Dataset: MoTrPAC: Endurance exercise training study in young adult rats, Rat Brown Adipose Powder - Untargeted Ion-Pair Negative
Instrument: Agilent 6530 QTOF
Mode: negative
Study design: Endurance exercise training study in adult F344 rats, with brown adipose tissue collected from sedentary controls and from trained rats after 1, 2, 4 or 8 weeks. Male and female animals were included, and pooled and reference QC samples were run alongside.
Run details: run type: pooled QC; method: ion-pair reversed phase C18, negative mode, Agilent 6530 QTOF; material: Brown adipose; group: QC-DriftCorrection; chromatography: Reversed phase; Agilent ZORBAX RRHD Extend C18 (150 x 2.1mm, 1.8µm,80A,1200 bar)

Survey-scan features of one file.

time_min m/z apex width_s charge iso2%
0.30 59.015 2.1e4 9 - -
0.30 310.204 1.5e4 7 1 -
1.03 725.025 2.7e4 7 - -
1.03 569.031 1.1e4 8 - -
1.05 665.012 1.1e5 6 - -
1.05 584.009 2.6e4 6 - -
1.05 404.021 1.7e4 4 - -
1.06 567.033 7.8e4 6 - -
1.06 929.009 1.3e4 7 - -
1.08 674.966 1.3e4 5 - -
1.10 141.023 3.2e5 7 1 1
1.10 156.998 6.7e4 7 - -
1.10 1024.986 3.3e4 5 - -
1.10 992.904 2.6e4 6 - -
1.10 1156.919 2.1e4 4 - -
1.10 338.985 1.4e4 8 - -
1.11 59.016 5.2e4 11 - -
1.11 991.020 1.1e4 7 1 -
1.16 239.116 7.3e4 4 1 -
1.16 225.100 2.9e4 4 - -
1.20 146.082 3.2e4 4 - -
1.21 220.119 8.7e4 3 - -
1.21 179.056 2.0e4 5 - -
1.21 131.046 1.2e4 4 - -
1.21 239.077 1.2e4 4 - -
1.23 145.062 8.7e4 4 - -
1.23 285.113 3.9e4 3 - -
1.23 316.117 3.4e4 4 1 -
1.23 104.035 2.1e4 4 - -
1.23 402.165 1.8e4 3 - -
1.23 242.080 1.6e4 4 - -
1.23 214.049 1.4e4 5 - -
1.23 500.168 1.3e4 3 - -
1.25 381.110 1.1e5 5 - -
1.25 410.127 1.1e5 3 1 10
1.25 660.157 6.8e4 3 1 21
1.25 785.172 4.3e4 3 - -
1.25 910.186 4.0e4 3 1 -
1.25 1035.200 3.3e4 3 1 39
1.25 1160.216 2.6e4 3 - -
1.25 1042.272 1.8e4 3 - -
1.25 1167.288 1.6e4 3 - -
1.25 787.169 1.2e4 3 - -
1.25 535.142 1.1e4 3 - -
1.26 499.052 2.0e5 5 1 20
1.26 874.096 1.7e5 4 1 38
1.26 749.081 1.6e5 4 1 31
1.26 624.066 1.3e5 4 1 25
1.26 999.110 1.2e5 4 - -
1.26 1124.124 9.8e4 4 - -
1.26 1001.107 5.1e4 4 - -
1.26 1131.195 5.0e4 4 - -
1.26 1006.180 4.3e4 4 - -
1.26 1133.194 2.1e4 4 - -
1.26 839.122 1.7e4 4 - -
1.26 1008.179 1.5e4 4 - -
1.26 964.136 1.4e4 4 - -
1.26 883.162 1.4e4 5 - -
1.26 589.092 1.3e4 4 - -
1.28 124.008 4.0e5 7 1 5
1.28 249.022 2.6e5 6 1 10
1.28 880.149 7.7e4 3 - -
1.28 1005.163 4.5e4 3 - -
1.28 1130.177 3.9e4 4 - -
1.28 79.958 3.7e4 8 - -
1.28 374.037 2.0e4 5 1 17
1.30 630.120 1.3e5 4 - -
1.30 505.106 1.2e5 4 - -
1.30 886.203 7.4e4 3 1 -
1.30 755.134 7.0e4 4 - -
1.30 761.189 3.3e4 3 - -
1.30 762.204 2.3e4 4 - -
1.30 364.092 2.0e4 6 1 -
1.30 507.106 2.0e4 3 - -
1.30 1017.273 1.6e4 3 - -
1.30 1142.286 1.3e4 5 - -
1.31 636.175 9.3e4 4 - -
1.31 511.161 7.4e4 4 1 11
1.31 892.258 4.3e4 4 - -
1.31 380.092 2.9e4 4 - -
1.31 898.314 2.3e4 3 - -
1.31 767.244 2.0e4 3 - -
1.31 387.164 1.4e4 5 - -
1.31 643.247 1.1e4 4 - -
1.33 779.355 1.3e5 4 1 13
1.33 367.106 3.9e4 5 1 -
1.33 648.285 3.3e4 4 1 -
1.33 452.139 2.7e4 4 1 12
1.33 386.146 2.4e4 4 - -
1.33 773.300 2.2e4 4 - -
1.33 517.216 2.2e4 4 - -
1.33 1172.562 2.1e4 4 - -
1.33 427.127 1.7e4 5 - -
1.33 904.369 1.4e4 3 - -
1.33 310.126 1.2e4 5 1 -
1.33 255.077 1.2e4 4 - -
1.33 366.109 1.1e4 7 - -
1.35 130.063 7.4e4 5 1 -
1.35 88.041 7.2e4 5 1 -
1.35 851.401 3.6e4 3 - -
1.35 595.318 3.2e4 4 - -
1.35 397.117 2.4e4 4 - -
1.35 589.263 1.8e4 4 - -
1.35 464.249 1.3e4 4 - -
1.35 261.133 1.1e4 4 - -
1.36 353.098 2.4e4 4 - -
1.38 228.082 3.3e4 4 1 -
1.38 125.018 2.7e4 4 - -
1.40 255.111 2.6e4 5 - -
1.40 369.101 2.1e4 4 1 -
1.40 173.094 1.4e4 4 - -
1.41 140.012 4.4e4 18 - -
1.41 242.080 1.8e4 8 - -
1.43 116.072 3.3e4 8 1 -
1.43 323.078 1.9e4 16 - -
1.43 78.960 1.5e4 18 - -
1.61 303.013 1.3e4 12 - -
1.73 111.020 2.1e4 8 - -
1.80 148.044 2.3e4 8 1 -
1.80 375.135 1.6e4 8 1 -
1.80 230.047 1.6e4 9 1 -
1.80 319.077 1.5e4 6 1 17
1.80 226.084 1.4e4 11 1 -
1.81 306.033 1.6e4 9 1 -
1.83 388.036 1.2e4 10 1 -
1.88 141.017 1.5e4 28 - -
2.01 381.010 1.6e4 18 - -
2.01 463.013 1.3e4 18 1 -
2.03 234.976 1.5e4 32 - -
2.05 299.007 1.6e4 20 - -
2.05 374.993 1.1e4 18 - -
2.06 980.018 4.9e5 4 1 4
2.06 1037.932 1.7e5 4 1 10
2.06 982.992 3.9e4 4 1 -
2.06 1051.947 2.5e4 4 1 -
2.08 217.004 2.6e4 24 - -
2.20 180.067 4.2e4 9 1 -
2.20 383.124 1.4e4 7 1 -
2.21 333.143 2.3e4 7 1 -
2.21 283.164 2.2e4 7 - -
2.26 151.026 5.1e4 13 - -
2.35 212.091 2.0e4 20 - -
2.36 288.077 2.0e4 23 - -
2.36 441.153 1.8e4 12 1 -
2.36 447.172 1.3e4 12 - -
2.36 459.126 1.2e4 11 - -
2.36 99.926 1.2e4 15 - -
2.40 283.164 8.0e4 8 1 -
2.40 374.157 7.5e4 8 1 4
2.40 130.088 4.8e4 8 1 -
2.40 436.242 4.3e4 7 1 -
2.40 430.224 3.6e4 8 1 -
2.40 289.184 2.6e4 8 1 -
2.40 589.319 2.5e4 6 1 -
2.40 583.300 2.5e4 6 1 7
2.40 448.196 1.9e4 7 1 43
2.40 442.261 1.6e4 7 - -
2.40 380.177 1.5e4 8 1 -
2.40 601.271 1.5e4 7 1 49
2.40 377.123 1.4e4 8 1 42
2.40 665.303 1.1e4 8 1 -
2.40 736.376 1.1e4 6 1 -
2.41 243.062 7.8e4 11 1 -
2.41 359.150 3.0e4 10 1 -
2.41 365.169 2.3e4 10 - -
2.41 512.227 2.0e4 9 1 -
2.41 518.246 1.8e4 8 1 -
2.41 530.199 1.6e4 8 1 43
2.41 396.139 1.5e4 11 1 -
2.43 116.929 1.2e5 15 - -
2.43 130.945 1.8e4 16 1 -
2.43 117.929 1.2e4 16 - -
2.46 370.080 1.6e4 24 - -
2.48 359.004 1.1e4 9 1 90
2.54 234.976 1.4e4 28 - -
2.54 141.017 1.3e4 23 - -
2.58 217.003 2.3e4 26 1 -
2.58 299.006 1.2e4 21 1 -
2.58 216.854 1.2e4 46 - -
2.63 381.009 1.2e4 18 1 -
3.64 267.074 1.8e4 9 1 -
3.74 183.971 2.1e4 7 1 -
3.74 245.972 2.1e4 7 1 5
3.76 331.047 1.8e4 9 1 -
3.78 315.081 3.1e4 11 1 -
3.81 146.046 3.8e4 12 1 -
3.86 116.929 2.7e4 29 - -
3.86 267.073 1.3e4 7 - -
3.96 234.976 1.1e4 28 1 -
4.03 217.003 1.8e4 25 - -
4.16 158.939 1.3e4 24 - -
4.37 167.021 3.1e4 8 1 -
4.41 183.016 1.5e4 8 1 -
4.57 217.003 1.4e4 17 1 -
4.69 164.072 1.9e4 7 1 -
4.69 351.133 1.3e4 6 1 -
4.69 442.084 1.2e4 6 1 -
4.81 158.939 1.4e4 76 - -
4.92 980.017 3.5e5 4 1 4
4.92 1037.930 6.3e4 4 1 10
4.92 1051.946 2.5e4 5 1 -
4.92 1079.940 1.6e4 4 1 -
4.96 547.121 5.5e4 10 1 7
4.96 487.100 4.8e4 10 1 -
4.96 605.036 1.7e4 10 1 15
4.96 428.027 1.6e4 10 1 -
5.16 425.081 3.4e4 7 1 12
5.29 445.053 8.8e4 8 1 6
5.39 333.060 4.1e4 5 1 -
5.56 355.041 1.2e4 6 1 -
5.57 273.038 1.3e5 6 1 3
5.57 547.084 7.6e4 5 1 5
5.57 372.964 3.1e4 5 1 -
5.57 569.066 1.9e4 5 1 -
5.57 843.110 1.3e4 4 - -
5.57 291.989 1.2e4 92 1 -
5.67 173.009 7.5e4 7 1 -
5.67 142.999 3.4e4 6 - -
5.67 435.959 2.8e4 6 1 6
5.67 116.929 2.3e4 13 - -
5.67 347.026 2.1e4 6 1 -
5.67 129.020 1.5e4 7 - -
5.67 112.989 1.1e4 7 - -
5.70 134.048 9.8e4 6 1 -
5.70 440.106 8.7e4 5 1 4
5.70 326.111 6.6e4 6 1 3
5.70 266.090 3.9e4 6 1 -
5.70 511.028 3.2e4 6 1 6
5.70 439.044 2.5e4 7 1 -
5.70 586.098 2.0e4 5 1 -
5.70 533.186 1.7e4 5 1 -
5.70 493.018 1.4e4 6 1 9
5.72 382.031 1.3e4 8 1 45
5.87 310.204 2.0e4 5 1 -
5.89 59.015 1.8e4 5 - -
5.90 491.095 1.3e4 4 - -
5.90 344.969 1.2e4 4 - -
5.92 245.045 5.6e4 6 1 -
5.95 639.766 3.8e4 4 1 -
5.95 298.025 3.0e4 6 1 7
5.95 191.021 2.4e4 10 1 -
5.95 541.789 2.4e4 4 - -
5.95 443.813 1.6e4 4 1 -
5.95 888.631 1.3e4 3 - -
5.95 582.068 1.3e4 5 1 -
5.97 194.947 9.3e4 5 - -
5.97 96.970 6.3e4 5 - -
5.97 292.924 3.9e4 6 - -
5.97 176.937 3.9e4 5 - -
5.97 78.960 2.3e4 5 - -
5.97 390.901 2.2e4 5 - -
5.97 488.878 1.2e4 4 - -
5.99 624.802 1.5e4 7 - -
5.99 526.825 1.5e4 9 - -
6.00 314.906 2.2e4 8 - -
6.00 412.882 1.8e4 7 - -
6.02 532.841 1.3e4 6 - -
6.02 744.760 1.3e4 6 - -
6.02 630.818 1.2e4 5 - -
6.05 134.895 1.6e5 16 - -
6.05 136.892 5.4e4 16 - -
6.05 135.895 1.9e4 16 - -
6.15 955.972 1.1e4 21 - -
6.27 519.053 5.2e5 6 1 4
6.27 779.082 5.3e4 5 1 7
6.27 1061.094 4.8e4 6 1 12
6.27 358.948 1.2e4 13 1 6
6.29 259.023 1.1e5 7 1 2
6.29 801.064 6.6e4 7 1 9
6.29 541.034 3.8e4 7 1 5
6.29 357.000 1.9e4 8 1 -
6.29 1083.075 1.6e4 6 1 11
6.29 639.011 1.5e4 8 1 10
6.29 823.046 1.2e4 7 1 9
6.29 96.970 1.1e4 7 - -
6.30 921.023 1.1e4 8 1 11
6.44 307.035 1.3e4 10 1 -
6.45 371.036 1.7e4 7 - -
6.47 89.025 1.7e4 11 - -
6.47 201.038 1.4e4 6 1 -
6.57 549.063 1.6e4 5 1 -
6.57 289.033 1.4e4 7 - -
6.59 519.052 8.3e4 5 1 6
6.59 525.072 3.0e4 5 1 -
6.59 541.034 2.8e4 7 1 13
6.59 378.981 1.2e4 10 - -
6.60 259.023 8.1e4 12 1 -
6.60 96.970 2.2e4 8 - -
6.60 358.948 2.1e4 7 1 -
6.60 265.043 1.3e4 6 - -
6.60 356.998 1.1e4 8 1 -
6.62 203.083 3.9e4 6 1 25
6.62 485.094 1.7e4 6 1 29
6.62 341.025 1.1e4 12 - -
6.64 217.003 1.4e4 14 - -
6.64 361.072 1.1e4 7 1 30
6.65 116.929 1.8e4 13 - -
6.70 453.020 1.9e4 6 1 -
6.72 431.037 9.4e4 6 1 4
6.72 625.033 2.9e4 6 1 8
6.72 462.978 1.6e4 8 1 -
6.74 797.046 1.8e4 6 1 9
6.74 991.042 1.4e4 6 1 9
6.74 270.932 1.3e4 11 - -
6.75 343.021 1.0e6 6 1 3
6.75 171.007 4.6e5 6 1 2
6.75 537.017 1.5e5 6 1 4
6.75 365.003 9.4e4 8 1 3
6.75 709.030 8.4e4 6 1 6
6.75 78.960 6.0e4 6 - -
6.75 515.034 4.3e4 5 1 5
6.75 903.026 4.1e4 6 1 7
6.75 731.012 2.6e4 6 1 7
6.75 897.010 2.3e4 5 1 9
6.75 1091.005 2.2e4 6 1 17
6.75 472.063 1.8e4 6 1 -
6.75 552.984 1.7e4 8 1 -
6.75 440.990 1.6e4 7 1 -
6.75 1097.021 1.6e4 6 1 14
6.75 724.997 1.5e4 6 1 12
6.75 1069.022 1.4e4 4 1 -
6.75 1075.038 1.3e4 5 1 -
6.75 918.993 1.1e4 7 1 15
6.77 558.999 1.6e4 9 1 -
6.80 330.974 1.4e4 5 - -
6.80 485.015 1.1e4 5 - -
6.82 297.036 4.3e4 5 1 -
6.82 103.041 1.8e4 4 - -
6.82 417.048 1.6e4 4 - -
6.84 229.070 1.4e4 3 - -
6.84 423.065 1.3e4 4 - -
6.89 636.043 5.0e4 5 - -
6.89 964.054 2.0e4 4 1 24
6.89 566.016 1.3e4 4 - -
6.90 729.997 1.5e4 5 - -
6.90 329.009 1.2e4 6 - -
6.97 288.120 1.5e4 5 1 -
7.07 217.003 2.2e4 14 - -
7.09 141.017 1.2e4 11 - -
7.10 130.945 1.5e4 13 1 -
7.10 299.007 1.3e4 13 - -
7.10 381.009 1.2e4 12 1 -
7.10 423.000 1.2e4 6 - -
7.12 146.966 1.8e4 10 - -
7.12 116.929 1.7e4 14 - -
7.12 61.989 1.1e4 14 - -
7.17 834.115 2.3e4 10 1 8
7.18 932.632 2.4e4 6 2 -
7.20 662.103 1.3e6 8 1 6
7.20 540.055 7.5e5 8 1 4
7.20 993.657 2.5e5 6 2 -
7.20 662.604 6.6e4 8 - -
7.20 601.078 1.9e4 8 2 -
7.23 760.078 7.6e4 10 1 -
7.23 1004.648 2.9e4 9 2 -
7.23 725.097 2.4e4 12 1 9
7.23 762.028 2.2e4 9 1 12
7.23 612.070 1.4e4 10 2 -
7.25 744.105 5.1e4 11 1 8
7.25 684.084 4.3e4 11 1 -
7.25 562.036 2.1e4 11 1 -
7.27 644.039 1.7e4 5 1 5
7.27 747.080 1.6e4 7 1 -
7.30 146.966 3.0e4 14 - -
7.30 985.153 2.1e4 9 1 12
7.32 61.989 1.6e4 15 - -
7.32 1007.134 1.4e4 6 1 12
7.33 322.045 4.3e4 8 1 3
7.42 116.929 1.8e4 9 - -
7.42 422.999 1.4e4 12 - -
7.43 234.977 1.1e4 34 1 -
7.52 355.005 1.3e4 6 - -
7.52 103.005 1.3e4 6 - -
7.53 350.110 1.8e4 6 1 -
7.53 229.012 1.2e4 10 - -
7.67 217.004 2.8e4 16 1 -
7.67 299.007 1.6e4 16 - -
7.68 141.018 1.9e4 14 - -
7.70 146.967 2.8e4 24 - -
7.70 130.945 2.2e4 15 - -
7.70 381.010 1.7e4 15 - -
7.70 423.000 1.6e4 14 1 -
7.70 214.182 1.6e4 17 1 -
7.78 982.991 2.6e5 5 1 4
7.78 980.016 2.4e5 4 1 5
7.78 1051.945 2.6e4 4 - -
7.78 1037.931 1.4e4 4 1 -
7.87 493.027 4.9e4 5 1 9
7.87 515.009 1.4e4 6 1 -
7.88 323.029 3.8e5 7 1 3
7.88 647.065 2.8e5 5 1 7
7.88 408.007 5.8e4 7 1 4
7.88 971.100 4.2e4 5 1 12
7.88 345.011 3.4e4 7 1 -
7.88 993.082 2.6e4 5 1 11
7.88 421.000 1.4e4 7 1 -
7.88 422.955 1.4e4 7 - -
7.90 669.046 4.2e4 6 1 6
7.90 405.031 1.3e4 7 1 -
7.90 1015.064 1.3e4 5 1 15
